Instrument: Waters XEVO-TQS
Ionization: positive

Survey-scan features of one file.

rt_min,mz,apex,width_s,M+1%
3.06,538.574,7.0e6,28,-
3.06,535.629,7.0e6,44,-
3.06,535.437,6.9e6,38,-
3.06,135.719,6.9e6,9,-
3.06,535.885,6.8e6,104,-
3.06,538.958,6.7e6,19,-
3.06,536.013,6.7e6,44,-
3.06,535.821,6.7e6,47,-
3.11,538.061,2.3e7,28,-
3.11,538.190,1.3e7,41,-
3.11,535.373,8.3e6,32,-
3.11,554.640,7.7e6,25,-
3.11,554.576,7.3e6,19,-
3.11,554.768,6.8e6,22,-
3.22,179.126,8.2e6,13,-
3.22,178.998,7.3e6,16,-
3.37,118.241,3.7e7,16,-
3.37,118.113,3.5e7,19,-
3.37,118.049,3.4e7,16,-
3.37,117.985,3.2e7,22,-
3.37,118.177,3.1e7,19,-
3.37,118.305,2.9e7,19,-
3.37,117.921,2.9e7,19,-
3.37,117.793,2.6e7,19,-
3.37,118.369,2.4e7,13,-
3.37,117.857,2.4e7,22,-
3.37,117.729,2.3e7,16,-
3.37,117.665,1.9e7,16,-
3.37,118.433,1.1e7,19,-
3.37,117.601,9.2e6,13,-
3.69,117.665,1.2e7,28,-
3.74,118.049,2.2e7,19,-
3.74,118.305,2.1e7,19,-
3.74,118.177,2.0e7,19,-
3.74,117.921,2.0e7,22,-
3.74,118.113,1.9e7,22,-
3.74,118.241,1.9e7,22,-
3.74,117.985,1.9e7,22,-
3.74,117.857,1.8e7,22,-
3.74,117.793,1.8e7,19,-
3.74,117.729,1.6e7,19,-
3.74,118.369,9.4e6,28,-
4.01,128.805,1.2e7,16,-
4.01,128.933,1.2e7,16,-
4.01,128.997,1.2e7,19,-
4.01,128.869,1.1e7,16,-
4.01,129.125,1.1e7,16,-
4.01,129.061,1.0e7,13,-
4.01,128.741,8.9e6,13,-
4.01,128.613,8.6e6,19,-
4.01,128.677,8.4e6,16,-
4.01,129.189,7.5e6,16,-
4.01,128.549,7.3e6,16,-
5.59,347.943,2.2e7,16,-
5.59,347.751,2.2e7,18,-
5.59,347.815,2.2e7,18,-
5.59,348.071,2.0e7,24,-
5.59,348.007,2.0e7,31,-
5.59,347.687,1.7e7,24,-
5.59,348.327,1.4e7,21,-
8.53,139.945,4.3e7,35,-
8.53,117.921,9.2e6,108,-
8.53,181.303,8.3e6,38,-
8.53,117.857,8.2e6,104,-
8.53,157.999,7.0e6,35,-
8.53,158.063,6.6e6,38,-
8.58,139.753,3.5e7,32,-
8.58,139.689,3.4e7,32,-
8.58,139.625,2.9e7,35,-
8.58,139.561,2.2e7,38,-
8.58,181.047,1.3e7,44,-
8.58,180.919,1.2e7,38,-
8.58,180.855,1.2e7,47,-
8.58,181.239,1.1e7,44,-
8.58,157.743,7.0e6,25,-
8.58,158.191,6.9e6,28,-
8.58,118.369,6.8e6,98,-
8.63,140.137,4.3e7,32,-
8.63,140.009,4.2e7,32,-
8.63,139.817,3.9e7,35,-
8.63,139.881,3.9e7,38,-
8.63,140.073,3.8e7,35,-
8.63,140.201,3.4e7,35,-
8.63,140.265,3.3e7,32,-
8.63,140.329,2.0e7,35,-
8.63,180.791,1.2e7,41,-
8.63,180.983,1.1e7,47,-
8.63,180.727,1.0e7,35,-
8.63,180.663,9.1e6,41,-
8.63,98.009,7.2e6,28,-
8.63,97.817,7.0e6,28,-
8.68,139.497,1.3e7,32,-
8.68,140.393,1.0e7,32,-
8.68,180.599,1.0e7,35,-
8.74,181.175,1.0e7,35,-
8.79,181.111,1.3e7,41,-
8.79,118.241,9.1e6,123,-
8.79,118.049,8.9e6,104,-
8.84,118.113,9.2e6,95,-
8.84,117.793,7.1e6,66,-
8.90,118.305,9.3e6,101,-
15.07,797.551,6.8e6,41,-
15.12,796.911,8.0e6,32,-
15.12,823.409,7.5e6,38,-
15.12,782.189,7.0e6,35,-
15.17,797.423,9.5e6,38,-
15.17,822.065,9.1e6,28,-
15.17,797.487,8.5e6,38,-
15.17,797.679,8.3e6,32,-
15.17,822.961,7.8e6,32,-
15.17,797.615,7.6e6,35,-
15.17,823.537,7.5e6,41,-
15.17,796.847,7.3e6,35,-
15.17,823.025,7.3e6,35,-
15.17,822.833,7.2e6,25,-
15.17,822.769,7.1e6,28,-
15.17,823.665,6.7e6,41,-
15.22,796.335,1.4e7,25,-
15.22,796.271,1.3e7,19,-
15.22,796.207,1.3e7,22,-
15.22,796.527,1.2e7,25,-
15.22,796.463,1.2e7,25,-
15.22,796.143,1.1e7,22,-
15.22,796.399,1.1e7,25,-
15.22,797.103,1.1e7,25,-
15.22,796.591,1.1e7,25,-
15.22,796.719,1.0e7,19,-
15.22,796.655,1.0e7,22,-
15.22,796.015,9.8e6,28,-
15.22,797.039,9.5e6,32,-
15.22,822.385,9.2e6,28,-
15.22,822.513,9.2e6,25,-
15.22,823.281,9.1e6,38,-
15.22,822.193,8.9e6,28,-
15.22,797.231,8.9e6,35,-
15.22,797.359,8.6e6,35,-
15.22,796.783,8.3e6,28,-
15.22,797.295,8.3e6,38,-
15.22,822.449,8.3e6,28,-
15.22,822.705,8.2e6,25,-
15.22,797.167,8.2e6,38,-
15.22,822.321,8.0e6,28,-
15.22,822.577,7.9e6,28,-
15.22,795.887,7.8e6,28,-
15.22,796.975,7.5e6,35,-
15.28,796.079,1.1e7,25,-
15.28,795.951,1.0e7,28,-
15.28,822.257,8.7e6,25,-
15.28,823.153,8.6e6,35,-
15.28,823.217,8.5e6,35,-
15.28,822.129,8.2e6,32,-
15.28,823.345,8.1e6,38,-
15.28,795.823,7.5e6,25,-
15.28,795.375,6.7e6,32,-
15.33,824.433,1.0e7,22,-
15.33,823.089,9.3e6,38,-
15.33,824.561,8.9e6,25,-
15.33,825.393,8.6e6,28,-
15.33,822.641,8.5e6,25,-
15.33,823.921,8.4e6,22,-
15.33,824.369,8.4e6,32,-
15.33,823.473,8.3e6,35,-
15.33,824.113,8.1e6,25,-
15.33,821.937,7.5e6,22,-
15.33,822.001,7.5e6,25,-
15.33,824.881,6.9e6,28,-
15.33,825.073,6.8e6,28,-
15.33,825.457,6.7e6,32,-
15.33,825.009,6.7e6,28,-
15.33,825.201,6.7e6,28,-
15.38,824.305,1.0e7,25,-
15.38,824.497,9.5e6,22,-
15.38,824.049,9.2e6,25,-
15.38,824.241,9.2e6,25,-
15.38,795.247,8.4e6,22,-
15.38,824.689,8.3e6,19,-
15.38,824.177,8.3e6,22,-
15.38,824.625,7.6e6,25,-
15.38,823.985,7.5e6,28,-
15.38,825.329,7.4e6,28,-
15.38,823.601,6.8e6,44,-
15.38,825.137,6.8e6,28,-
15.38,795.439,6.7e6,32,-
15.75,575.956,1.4e7,22,-
15.75,574.803,1.3e7,22,-
15.75,550.800,1.2e7,54,-
15.80,575.315,3.4e7,19,-
15.80,575.380,3.2e7,19,-
15.80,575.188,3.2e7,22,-
15.80,575.251,3.1e7,22,-
15.80,551.248,3.1e7,19,-
15.80,575.444,3.1e7,19,-
15.80,575.507,2.9e7,19,-
15.80,575.123,2.9e7,22,-
15.80,551.440,2.7e7,19,-
15.80,551.376,2.7e7,19,-
15.80,575.059,2.6e7,22,-
15.80,575.572,2.5e7,22,-
15.80,574.931,2.5e7,19,-
15.80,551.184,2.5e7,22,-
15.80,551.504,2.4e7,22,-
15.80,551.312,2.4e7,22,-
15.80,574.995,2.3e7,22,-
15.80,551.120,2.2e7,19,-
15.80,551.056,2.1e7,22,-
15.80,551.568,2.1e7,22,-
15.80,574.867,2.0e7,22,-
15.80,575.636,2.0e7,22,-
15.80,550.992,1.9e7,22,-
15.80,575.700,1.8e7,22,-
15.80,550.864,1.7e7,22,-
15.80,551.632,1.7e7,22,-
15.80,550.928,1.7e7,22,-
15.80,601.431,1.5e7,19,-
15.80,551.696,1.5e7,19,-
15.80,575.764,1.5e7,22,-
15.80,576.212,1.5e7,22,-
15.80,551.760,1.5e7,19,-
15.80,576.468,1.5e7,22,-
15.80,575.892,1.5e7,22,-
15.80,601.303,1.5e7,19,-
15.80,601.367,1.5e7,19,-
15.80,601.111,1.5e7,22,-
15.80,576.340,1.4e7,19,-
15.80,601.495,1.4e7,19,-
15.80,601.175,1.3e7,22,-
15.80,576.404,1.3e7,22,-
15.80,576.532,1.3e7,19,-
15.80,576.276,1.2e7,22,-
15.80,576.084,1.2e7,19,-
15.80,600.983,1.2e7,22,-
15.80,576.148,1.2e7,22,-
15.80,575.828,1.2e7,22,-
15.80,601.623,1.2e7,16,-
15.80,576.020,1.2e7,22,-
15.80,601.559,1.1e7,22,-
15.80,551.824,1.1e7,22,-
15.80,576.660,1.1e7,16,-
15.80,552.336,1.0e7,22,-
15.80,552.400,1.0e7,16,-
15.80,601.751,9.7e6,16,-
15.80,552.208,9.3e6,16,-
15.80,552.592,9.2e6,19,-
15.80,551.952,9.1e6,19,-
15.80,552.464,9.0e6,19,-
15.80,592.662,9.0e6,16,-
15.80,576.596,8.8e6,22,-
15.80,552.080,8.8e6,19,-
15.80,552.016,8.6e6,22,-
15.80,552.528,8.4e6,19,-
15.80,552.144,8.4e6,22,-
15.80,601.815,8.3e6,19,-
15.80,601.687,8.3e6,19,-
15.80,600.919,8.3e6,25,-
15.80,600.855,8.1e6,25,-
15.80,602.007,8.0e6,16,-
15.80,602.328,7.4e6,19,-
15.80,617.754,7.4e6,19,-
15.80,602.456,7.1e6,19,-
15.80,552.656,6.9e6,54,-
15.86,591.382,3.6e7,19,-
15.86,591.254,3.4e7,19,-
15.86,591.446,3.4e7,19,-
15.86,591.190,3.3e7,19,-
15.86,847.475,3.3e7,19,-
15.86,591.318,3.2e7,19,-
15.86,847.347,3.2e7,19,-
15.86,847.155,3.2e7,19,-
15.86,591.126,3.1e7,19,-
15.86,847.283,3.0e7,19,-
15.86,591.510,2.9e7,19,-
15.86,847.603,2.9e7,19,-
15.86,847.539,2.9e7,19,-
15.86,847.411,2.8e7,19,-
15.86,590.998,2.7e7,19,-
15.86,847.667,2.7e7,19,-
15.86,591.062,2.6e7,19,-
15.86,847.091,2.6e7,16,-
15.86,591.574,2.5e7,19,-
15.86,590.934,2.5e7,19,-
15.86,591.638,2.4e7,16,-
15.86,847.027,2.3e7,19,-
15.86,846.963,2.0e7,19,-
15.86,590.870,2.0e7,19,-
15.86,617.178,1.9e7,19,-
15.86,617.306,1.9e7,19,-
15.86,591.766,1.8e7,19,-
15.86,591.702,1.7e7,19,-
15.86,592.150,1.7e7,16,-
15.86,617.114,1.6e7,19,-
15.86,617.434,1.6e7,16,-
15.86,617.498,1.6e7,19,-
15.86,846.899,1.6e7,22,-
15.86,617.050,1.6e7,19,-
15.86,601.239,1.6e7,22,-
15.86,617.370,1.5e7,19,-
15.86,591.958,1.5e7,16,-
15.86,592.470,1.4e7,19,-
15.86,617.242,1.4e7,19,-
15.86,592.214,1.4e7,19,-
15.86,601.047,1.4e7,22,-
15.86,617.562,1.4e7,19,-
15.86,616.986,1.4e7,19,-
15.86,591.894,1.4e7,19,-
15.86,590.806,1.3e7,19,-
15.86,592.342,1.3e7,19,-
15.86,591.830,1.3e7,19,-
15.86,592.022,1.3e7,19,-
15.86,592.086,1.3e7,19,-
15.86,616.922,1.3e7,19,-
15.86,592.406,1.3e7,16,-
15.86,592.278,1.2e7,19,-
15.86,617.626,1.2e7,19,-
15.86,592.534,1.1e7,22,-
15.86,616.858,1.1e7,19,-
15.86,617.690,1.0e7,19,-
15.86,592.726,9.5e6,16,-
15.86,592.598,9.3e6,19,-
15.86,552.272,9.3e6,22,-
15.86,592.790,8.1e6,16,-
15.86,617.818,8.0e6,19,-
15.86,617.882,7.8e6,13,-
15.86,590.742,7.7e6,22,-
15.86,618.394,7.6e6,22,-
15.86,602.071,7.4e6,16,-
15.86,602.263,7.4e6,16,-
15.86,550.672,7.3e6,51,-
15.86,593.558,6.9e6,22,-
15.86,593.302,6.9e6,44,-
15.86,593.110,6.9e6,28,-
15.86,616.794,6.7e6,16,-
15.86,580.244,6.7e6,19,-
15.91,847.219,3.0e7,19,-
15.91,847.987,2.7e7,16,-
15.91,848.371,2.6e7,16,-
15.91,847.731,2.6e7,16,-
15.91,847.795,2.5e7,19,-
15.91,848.243,2.5e7,16,-
15.91,848.115,2.3e7,16,-
15.91,848.692,2.2e7,32,-
15.91,847.859,2.2e7,16,-
15.91,848.500,2.2e7,16,-
15.91,848.435,2.1e7,35,-
15.91,848.308,2.1e7,32,-
15.91,848.563,2.1e7,16,-
15.91,848.627,2.0e7,16,-
15.91,847.923,2.0e7,19,-
15.91,848.179,1.8e7,35,-
15.91,848.051,1.7e7,16,-
15.91,579.156,1.7e7,19,-
15.91,848.756,1.7e7,16,-
15.91,619.418,1.5e7,32,-
15.91,579.540,1.4e7,66,-
15.91,849.588,1.4e7,25,-
15.91,848.884,1.4e7,16,-
15.91,619.162,1.3e7,25,-
15.91,619.546,1.2e7,28,-
15.91,619.098,1.2e7,35,-
15.91,619.290,1.2e7,28,-
15.91,848.948,1.2e7,32,-
15.91,619.034,1.2e7,25,-
15.91,579.668,1.1e7,57,-
15.91,619.610,1.0e7,19,-
15.91,846.835,1.0e7,22,-
15.91,619.482,9.8e6,35,-
15.91,618.970,9.6e6,28,-
15.91,619.674,8.1e6,38,-
15.91,580.372,7.1e6,44,-
15.91,580.436,7.1e6,51,-
15.91,618.842,7.1e6,41,-
15.91,550.095,6.9e6,54,-
15.96,579.412,1.7e7,70,-
15.96,579.028,1.5e7,66,-
15.96,619.226,1.4e7,22,-
15.96,619.354,1.4e7,28,-
15.96,618.906,1.1e7,19,-
15.96,579.796,9.4e6,70,-
15.96,619.738,7.2e6,35,-
16.01,796.591,6.9e6,101,-
16.07,849.396,1.4e7,28,-
16.07,822.513,1.1e7,28,-
16.07,822.641,1.0e7,35,-
16.07,822.385,9.2e6,41,-
16.07,822.193,9.2e6,28,-
16.07,822.833,7.7e6,22,-
16.07,822.705,7.6e6,25,-
16.07,822.001,7.2e6,28,-
16.12,848.819,1.5e7,16,-
16.12,849.524,1.3e7,28,-
16.12,849.332,1.3e7,22,-
16.12,849.204,1.3e7,13,-
16.12,849.716,1.2e7,13,-
16.12,849.460,1.2e7,28,-
16.12,849.268,1.1e7,13,-
16.12,822.577,1.0e7,25,-
16.12,849.011,1.0e7,16,-
16.12,849.652,1.0e7,13,-
16.12,796.271,8.5e6,196,-
16.12,796.527,7.8e6,161,-
16.12,822.065,7.7e6,28,-
